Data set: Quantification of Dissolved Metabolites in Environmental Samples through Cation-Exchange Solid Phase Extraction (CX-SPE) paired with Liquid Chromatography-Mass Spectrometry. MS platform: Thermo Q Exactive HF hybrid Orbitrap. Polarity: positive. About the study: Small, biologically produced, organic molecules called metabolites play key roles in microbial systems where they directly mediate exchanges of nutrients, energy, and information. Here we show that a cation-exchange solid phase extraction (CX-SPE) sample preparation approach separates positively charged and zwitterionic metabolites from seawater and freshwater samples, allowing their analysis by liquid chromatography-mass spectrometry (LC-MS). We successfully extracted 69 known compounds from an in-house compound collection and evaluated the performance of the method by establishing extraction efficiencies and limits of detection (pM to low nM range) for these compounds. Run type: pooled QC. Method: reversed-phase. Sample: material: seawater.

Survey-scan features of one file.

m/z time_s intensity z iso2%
276.196 484 1.5e5 - -
255.944 484 1.1e5 - -
478.151 484 9.9e4 - -
235.076 485 1.2e5 - -
331.191 485 1.1e5 - -
291.113 485 1.1e5 - -
207.560 485 7.8e4 - -
252.244 485 1.6e5 - -
102.028 485 1.2e5 - -
199.169 486 1.0e5 - -
284.128 486 1.1e5 - -
214.070 486 1.1e5 - -
255.102 486 9.3e4 - -
281.999 486 8.6e4 - -
209.077 487 2.1e5 - -
94.546 487 1.3e5 - -
336.160 487 8.4e4 - -
271.133 487 8.0e4 - -
278.175 487 8.7e4 - -
233.117 488 3.6e5 1 -
245.118 488 1.4e5 - -
199.030 488 4.6e5 - -
102.041 489 1.3e5 - -
315.149 489 1.1e5 - -
256.191 489 1.7e5 - -
284.222 489 1.7e5 - -
239.164 490 4.0e5 1 -
267.138 490 9.8e4 - -
181.090 490 2.1e5 - -
191.107 490 1.4e5 - -
157.029 491 1.8e5 - -
214.070 492 9.5e4 - -
221.084 492 1.5e5 - -
102.027 492 1.0e5 - -
201.091 493 1.1e5 - -
279.102 493 9.8e4 - -
200.570 493 9.8e4 - -
297.112 493 1.2e5 - -
156.984 493 4.0e5 - -
209.077 493 2.2e5 - -
128.951 493 7.6e4 - -
188.564 494 5.8e5 - -
102.092 495 1.6e5 - -
102.041 495 1.2e5 - -
214.110 495 1.1e5 - -
130.008 495 2.5e5 - -
448.249 496 9.4e4 1 -
319.133 496 3.5e5 1 -
371.233 496 9.2e4 - -
183.140 497 8.6e4 - -
209.096 497 7.6e4 - -
209.077 497 1.6e5 - -
421.049 497 8.7e4 - -
470.233 497 7.9e4 - -
237.091 498 2.3e5 1 -
125.038 498 1.6e5 - -
255.102 498 2.3e5 - -
189.091 498 1.2e5 - -
257.168 498 1.1e5 - -
152.995 499 1.7e5 - -
341.244 499 9.3e4 - -
195.994 499 8.5e4 - -
278.910 499 1.0e5 - -
209.077 500 1.8e5 - -
111.021 500 3.6e5 - -
275.164 501 2.1e5 - -
397.090 501 1.2e5 - -
412.068 501 1.0e5 - -
350.175 501 8.8e4 - -
460.195 501 1.2e5 1 -
102.041 501 1.2e5 - -
440.153 502 8.9e4 - -
284.168 503 6.0e5 1 5
188.564 503 5.3e5 - -
256.137 503 4.3e5 1 -
392.134 503 2.7e5 1 -
420.166 503 1.5e5 - -
299.143 503 1.0e5 - -
221.085 503 9.0e4 - -
252.244 503 1.8e5 - -
124.041 503 1.4e5 - -
155.994 503 1.2e5 - -
168.016 503 5.9e5 - -
315.159 504 8.2e4 - -
142.034 504 1.8e5 - -
102.092 504 1.6e5 - -
179.037 504 1.3e5 - -
211.169 505 1.1e5 - -
250.178 506 3.1e5 1 -
193.159 506 1.2e5 - -
267.102 506 1.2e5 - -
94.547 506 1.0e5 - -
442.202 506 7.7e4 - -
273.254 506 3.4e5 - -
251.107 507 3.5e5 1 -
269.117 507 2.2e5 1 -
223.112 507 1.5e5 - -
211.076 508 2.2e5 1 -
319.133 508 1.5e5 1 -
354.170 508 8.1e4 - -
